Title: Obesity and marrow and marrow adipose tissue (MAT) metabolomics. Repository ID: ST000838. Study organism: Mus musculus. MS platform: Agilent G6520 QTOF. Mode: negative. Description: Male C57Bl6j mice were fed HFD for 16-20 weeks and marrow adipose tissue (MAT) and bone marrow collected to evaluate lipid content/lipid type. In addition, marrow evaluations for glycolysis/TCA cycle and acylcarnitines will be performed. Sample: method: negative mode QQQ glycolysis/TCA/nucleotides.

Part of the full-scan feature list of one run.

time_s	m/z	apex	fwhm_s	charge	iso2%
1626	588.959	1.9e3	11	-	-
1626	697.353	1.7e3	114	-	-
1627	494.973	2.2e3	16	-	-
1627	517.284	2.0e3	187	-	-
1627	253.019	1.8e3	30	-	-
1627	486.256	1.7e3	120	-	-
1628	430.977	4.0e3	20	-	-
1628	515.287	2.9e3	179	-	-
1628	480.974	1.8e3	15	-	-
1628	531.301	1.6e3	176	-	-
1629	248.975	6.7e4	31	1	-
1629	635.361	2.1e3	158	-	-
1629	637.345	1.4e3	92	-	-
1630	463.271	4.5e3	93	-	-
1630	446.245	1.7e3	71	-	-
1630	532.317	1.6e3	78	1	-
1630	699.362	1.4e3	63	-	-
1630	476.327	1.3e3	16	-	-
1631	388.136	1.9e3	33	-	-
1631	297.825	1.5e3	87	-	-
1631	459.299	1.5e3	13	-	-
1631	474.265	1.4e3	21	-	-
1632	418.235	1.6e3	41	-	-
1633	499.281	1.6e3	104	-	-
1634	329.095	1.5e3	49	-	-
1635	421.230	8.2e3	14	1	-
1635	265.150	4.2e3	15	1	-
1635	227.203	2.4e3	16	-	-
1636	419.215	1.5e3	39	-	-
1636	418.239	1.3e3	9	-	-
1637	257.822	1.9e3	247	-	-
1637	389.122	1.4e3	15	-	-
1637	162.840	1.3e3	46	-	-
1638	119.019	2.0e3	177	-	-
1638	241.220	1.9e3	23	-	-
1639	297.155	2.9e3	15	-	-
1639	241.221	1.8e3	6	-	-
1640	253.219	1.6e3	24	-	-
1641	293.893	1.6e3	138	-	-
1641	485.272	1.4e3	38	-	-
